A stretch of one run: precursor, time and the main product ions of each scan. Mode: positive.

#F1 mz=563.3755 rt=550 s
226.9556:100 | 542.6337:89 | 563.3746:82 | 561.4048:74 | 156.9474:54 | 543.3062:43 | 281.2945:43 | 148.9167:40
158.9666:36 | 361.9157:35 | 198.1126:34 | 119.8945:32 | 213.1047:32 | 335.1561:32 | 273.8536:30 | 258.9987:28
313.8195:28 | 282.2802:27

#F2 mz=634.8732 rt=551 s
226.9558:100 | 158.9652:91 | 613.7113:40 | 230.9335:36 | 532.3393:33 | 122.0354:31 | 111.0501:31 | 133.0882:31
252.8789:31 | 200.0953:30 | 312.3016:29 | 329.1926:29 | 227.9639:29 | 283.2592:27 | 313.1323:27 | 541.3455:27
563.3810:27 | 565.1161:27

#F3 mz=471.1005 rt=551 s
172.1143:100 | 173.0728:41 | 118.0514:40 | 216.1049:33 | 173.1130:33 | 398.7643:30 | 469.4425:29 | 333.1187:28
315.7935:28 | 314.7968:26 | 182.1598:25 | 116.0547:25 | 171.0625:25 | 170.8960:11 | 394.8274:4

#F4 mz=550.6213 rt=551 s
298.3496:100 | 469.3304:72 | 547.8248:72 | 265.9636:71 | 194.8957:68 | 481.2585:68 | 158.9686:66 | 114.9536:63
379.1628:62 | 527.9531:58 | 129.9837:57 | 247.9216:57 | 154.0486:54 | 264.9361:54 | 528.6490:54 | 545.9443:51
314.8887:46 | 145.9058:43

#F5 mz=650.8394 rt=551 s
400.4194:100 | 149.0892:95 | 226.9532:89 | 562.3139:85 | 648.8630:85 | 326.2776:78 | 603.4251:76 | 629.0015:76
632.9311:75 | 242.9228:73 | 265.9668:73 | 177.0492:71 | 283.2654:67 | 306.8876:65 | 559.7211:65 | 645.8854:65
279.2719:64 | 398.8676:64

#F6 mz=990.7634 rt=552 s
362.9349:100 | 226.9541:82 | 260.9060:60 | 306.8912:57 | 187.9101:56 | 519.8221:55 | 158.9912:54 | 474.1807:53
242.9235:52 | 353.0798:52 | 162.9608:45 | 107.9677:44 | 386.4721:44 | 243.9327:41 | 321.2424:41 | 308.8922:40
310.9209:38 | 480.8656:38

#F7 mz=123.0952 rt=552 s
106.0658:100 | 107.0710:90 | 121.0786:36 | 108.0732:29

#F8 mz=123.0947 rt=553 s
107.0731:100 | 106.0671:51 | 109.1623:18 | 107.3317:8

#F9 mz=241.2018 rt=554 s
123.1168:100 | 125.1220:54 | 211.1164:47 | 184.0803:44 | 226.1137:43 | 211.9761:39 | 209.1142:34 | 224.1100:34

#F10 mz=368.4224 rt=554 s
324.3215:100 | 268.2646:83 | 185.0402:74 | 366.1806:71 | 238.1116:64 | 184.8940:47 | 325.3331:41

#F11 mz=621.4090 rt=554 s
619.4088:100 | 563.9061:80 | 549.3077:67 | 601.3350:62 | 273.1330:57 | 471.3337:57 | 279.9178:54 | 618.5237:49
131.0845:45 | 282.2770:45 | 310.7843:45 | 619.5289:45 | 395.1522:43 | 438.7282:41 | 265.9736:39 | 392.3244:39
531.4493:39 | 618.0833:36

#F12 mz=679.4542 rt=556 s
679.4520:100 | 173.1546:46 | 198.9457:46 | 584.2443:44 | 408.2400:43 | 622.6989:43 | 492.9081:41 | 171.0315:40
664.6552:39 | 518.6935:38 | 574.0178:38 | 242.9207:37 | 310.0446:36 | 677.4371:35 | 631.7058:33 | 375.1472:32
302.7009:30 | 360.8530:30

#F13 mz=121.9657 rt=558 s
106.0654:100 | 107.0738:76 | 107.6000:31

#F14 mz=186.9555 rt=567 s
100.9347:100 | 118.9697:53 | 102.9523:45 | 142.0871:41 | 131.1119:38 | 116.9491:34 | 120.9627:33 | 171.0889:32
128.9636:31 | 131.9588:31 | 98.9648:29 | 125.9851:29 | 101.9491:28 | 132.0754:27 | 130.9501:26 | 155.0509:20
165.0691:19 | 170.0828:17

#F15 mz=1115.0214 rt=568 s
194.0357:100 | 196.0343:45 | 192.0196:16 | 112.0909:11 | 868.9050:11 | 204.0338:10 | 178.0254:9 | 190.0307:9
198.1156:9 | 131.9976:8 | 243.9423:8 | 179.0226:8 | 834.6123:8 | 206.0345:7 | 220.0229:7 | 586.9461:7
175.9891:7 | 1001.7541:7

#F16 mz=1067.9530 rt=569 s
174.9784:100 | 1067.9413:62 | 132.9896:57 | 253.0723:52 | 174.9977:50 | 525.7842:49 | 1067.9564:45 | 104.9511:44
871.6998:44 | 546.6940:40 | 124.9662:39 | 363.9100:38 | 885.5519:38 | 166.9818:33 | 1001.9659:32 | 164.9818:30
921.9753:30 | 877.0377:29

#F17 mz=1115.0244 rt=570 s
194.0355:100 | 196.0330:91 | 195.0408:19 | 945.8735:12 | 192.0333:12 | 174.1429:11 | 149.1598:11 | 164.8797:10
195.1070:10 | 97.9851:10 | 147.9517:10 | 857.0823:10 | 922.9609:10 | 1039.1299:9 | 197.0334:9 | 113.0705:9
140.9741:9 | 192.0157:9

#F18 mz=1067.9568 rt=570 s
164.9843:100 | 166.9765:41 | 607.8043:34 | 176.9725:26 | 840.0717:24 | 355.1324:21 | 931.0818:21 | 112.0150:20
542.8890:20 | 1067.9622:20 | 128.0757:19 | 149.9557:19 | 1021.9239:19 | 785.9732:19 | 1004.0605:19 | 162.9914:18
174.9751:18 | 897.5439:18

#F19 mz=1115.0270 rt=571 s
194.0348:100 | 196.0345:75 | 195.0370:18 | 192.0212:13 | 176.0275:12 | 870.6540:9 | 200.0054:8 | 174.0012:8
107.9616:7 | 186.8613:7 | 778.6142:7 | 891.6627:7 | 204.0344:6 | 164.9641:6 | 182.1331:6 | 150.9977:6
197.0440:6 | 115.0690:5

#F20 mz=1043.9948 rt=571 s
122.9968:100 | 141.0082:63 | 854.3112:41 | 124.9971:39 | 677.9592:39 | 196.0310:35 | 107.9657:34 | 356.9164:32
136.9784:30 | 246.9513:30 | 645.3297:29 | 371.1486:24 | 807.5631:24 | 930.5174:23 | 468.2492:23 | 564.8754:23
568.6043:23 | 504.7946:21

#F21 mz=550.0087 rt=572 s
115.9603:100 | 95.0172:82 | 299.9286:76 | 494.6770:70 | 382.8421:66 | 402.7650:65 | 414.7481:65 | 308.8050:63
501.6959:62 | 488.9522:60 | 396.3122:59 | 247.9312:57 | 541.9760:57 | 117.9996:55 | 373.2605:55 | 154.9666:54
342.9477:54 | 97.8728:52

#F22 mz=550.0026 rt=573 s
133.9695:100 | 421.8965:80 | 309.8904:77 | 343.7924:65 | 402.9170:64 | 518.2040:64 | 388.3256:61 | 185.8968:59
346.8104:58 | 247.9404:57 | 353.7388:54 | 442.0573:53 | 387.2321:52 | 351.8174:51 | 434.9554:51 | 203.9628:49
329.9699:49 | 115.9598:48

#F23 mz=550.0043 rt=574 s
115.9620:100 | 116.9627:49 | 444.4877:33 | 259.9512:30 | 434.6690:27 | 168.9478:26 | 184.9575:26 | 133.9669:25
177.9803:25 | 312.8968:25 | 127.9542:24 | 421.4469:24 | 453.9383:24 | 545.9551:24 | 320.9397:23 | 344.7452:23
427.7422:23 | 118.9594:22

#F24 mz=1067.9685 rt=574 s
174.9766:100 | 164.9829:79 | 1010.0172:54 | 1067.9719:50 | 158.9688:47 | 411.9359:46 | 150.9910:43 | 750.9246:42
944.6626:40 | 152.9908:37 | 525.0726:37 | 867.8553:36 | 137.9843:35 | 765.9320:33 | 959.6476:32 | 175.9706:31
147.9591:30 | 722.5051:30

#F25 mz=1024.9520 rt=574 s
1001.9367:100 | 1002.9452:84 | 943.9959:79 | 983.9337:60 | 1003.9888:57 | 103.0654:53 | 1001.9903:49 | 769.3399:43
482.2638:42 | 529.9960:40 | 719.6244:40 | 828.8954:39 | 1013.2836:39 | 829.9214:38 | 985.9519:37 | 1004.8875:37
671.9046:35 | 1001.8726:34

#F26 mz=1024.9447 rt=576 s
1003.9313:100 | 690.0045:73 | 983.9315:55 | 894.0421:52 | 1011.9064:52 | 572.8174:48 | 1001.9464:43 | 858.4354:42
985.8789:42 | 1002.9644:42 | 631.0908:40 | 984.8871:39 | 787.6600:38 | 922.0497:36 | 139.9622:35 | 638.7538:34
328.8429:33 | 777.9318:33

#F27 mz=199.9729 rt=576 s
128.9520:100 | 112.9545:70 | 101.9602:51 | 173.1150:50 | 117.9283:49 | 156.9776:44 | 186.9295:44 | 115.9804:44
172.9475:41 | 97.9931:39 | 129.9794:39 | 182.0956:39 | 173.8172:36 | 113.9615:35 | 122.9539:33 | 145.9565:33
176.9727:32 | 155.9718:30

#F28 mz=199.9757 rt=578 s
120.9508:100 | 117.9345:86 | 131.9702:74 | 128.9534:72 | 156.1906:56 | 113.9658:55 | 174.9737:53 | 130.9615:52
159.9667:49 | 156.9801:48 | 145.9349:47 | 132.9621:46 | 137.9680:44 | 158.9639:43 | 116.9749:42 | 140.8845:41
153.1682:41 | 169.0798:41

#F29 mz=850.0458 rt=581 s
808.0046:100 | 261.9672:46 | 243.9580:41 | 551.7083:36 | 538.6407:31 | 700.8744:27 | 723.4097:27 | 831.7516:27
675.9896:26 | 175.9574:24 | 808.9963:23 | 486.2672:22 | 692.9249:21 | 767.5800:19 | 677.0065:18 | 429.2172:16
759.9454:15 | 653.6639:13

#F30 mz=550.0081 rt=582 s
115.9590:100 | 354.8214:65 | 247.9470:60 | 334.9597:48 | 337.9534:47 | 537.9709:46 | 367.4424:45 | 438.4073:45
327.9803:44 | 166.0242:44 | 434.0674:44 | 525.9303:42 | 547.3550:42 | 176.0023:41 | 361.8101:41 | 484.7539:41
229.9337:39 | 247.9250:39

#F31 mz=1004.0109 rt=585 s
944.0284:100 | 359.8743:51 | 413.2700:50 | 864.5514:47 | 175.0345:46 | 815.8307:46 | 990.0277:44 | 859.5434:42
734.6300:38 | 818.1119:37 | 897.4431:36 | 475.7205:35 | 847.5186:35 | 1001.8864:35 | 922.0071:34 | 669.4871:31
922.0554:30 | 896.3344:29

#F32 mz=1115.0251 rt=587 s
194.0356:100 | 196.0328:59 | 176.0234:31 | 767.3151:20 | 197.0413:19 | 191.9727:17 | 885.2558:17 | 193.9689:16
192.7705:15 | 1014.4559:15 | 194.0854:14 | 828.4540:14 | 825.5293:13 | 151.9930:12 | 200.9975:12 | 204.0139:12
815.5806:12 | 878.6181:12

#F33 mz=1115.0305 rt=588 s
194.0360:100 | 196.0366:37 | 792.5606:24 | 154.1674:21 | 176.0102:20 | 192.0176:19 | 821.7823:19 | 867.8905:19
391.6704:18 | 450.8846:18 | 954.5801:17 | 148.9777:16 | 244.0045:16 | 576.2761:16 | 1009.7199:16 | 190.0061:16
903.7027:16 | 132.9827:15

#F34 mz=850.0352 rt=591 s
807.9984:100 | 296.0989:25 | 796.9199:23 | 517.1215:21 | 696.0057:18 | 689.0634:18 | 481.7393:17 | 560.7439:17
715.6892:17 | 808.9947:17 | 348.9708:16 | 641.6995:16 | 637.6874:15 | 660.8478:15 | 385.7841:15 | 676.9594:15
650.7053:14 | 666.0307:14

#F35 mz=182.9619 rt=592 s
97.9689:100 | 118.9442:62 | 98.9371:57 | 114.9623:46 | 101.9494:38 | 105.9588:37 | 98.9588:32 | 141.9542:32
116.9340:30 | 116.9749:29 | 168.0796:29 | 126.9677:25 | 118.8335:21 | 155.0608:17 | 126.1236:9

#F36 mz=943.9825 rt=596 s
313.0695:100 | 745.8614:86 | 589.7515:77 | 781.9229:75 | 837.6402:75 | 924.0092:57 | 815.6210:55 | 457.3486:52
816.6559:52 | 804.6876:50 | 922.0023:48 | 595.8573:45 | 241.8951:43 | 826.4910:41 | 940.3005:25 | 256.9756:11

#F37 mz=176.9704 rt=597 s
138.9586:100 | 116.9765:49 | 146.0961:49 | 125.9628:41 | 128.9558:41 | 130.1202:36

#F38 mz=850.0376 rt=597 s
807.9895:100 | 197.0000:56 | 213.8990:49 | 167.0852:45 | 158.9664:43 | 746.0299:43 | 523.6282:40 | 737.8492:35
809.9865:35 | 666.7558:33 | 675.9843:32 | 451.9462:30 | 746.6987:30 | 436.9503:26 | 675.9540:25 | 683.0273:25
810.1451:25 | 809.0220:23

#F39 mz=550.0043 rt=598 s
133.9730:100 | 115.9635:88 | 341.9460:71 | 115.9310:65 | 415.3565:58 | 117.9633:54 | 458.7540:54 | 247.9815:52
386.9697:52 | 318.9141:51 | 421.5082:51 | 499.0204:51 | 259.9375:48 | 363.4058:47 | 395.8608:47 | 320.9219:46
115.0178:45 | 446.7986:45

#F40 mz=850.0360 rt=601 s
808.0045:100 | 675.6816:33 | 809.0125:29 | 299.9165:28 | 405.3579:28 | 681.5352:27 | 560.3109:26 | 767.0014:26
676.0060:24 | 245.9361:23 | 431.9555:23 | 243.9456:21 | 526.4466:21 | 409.2059:20 | 676.9860:19 | 607.9768:18
746.6008:18 | 563.9633:17

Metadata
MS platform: maXis
Method: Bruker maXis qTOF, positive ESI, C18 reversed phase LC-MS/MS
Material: natural product library compound MLS001157935
Run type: standard
Study: NIH Natural Products Library
Repository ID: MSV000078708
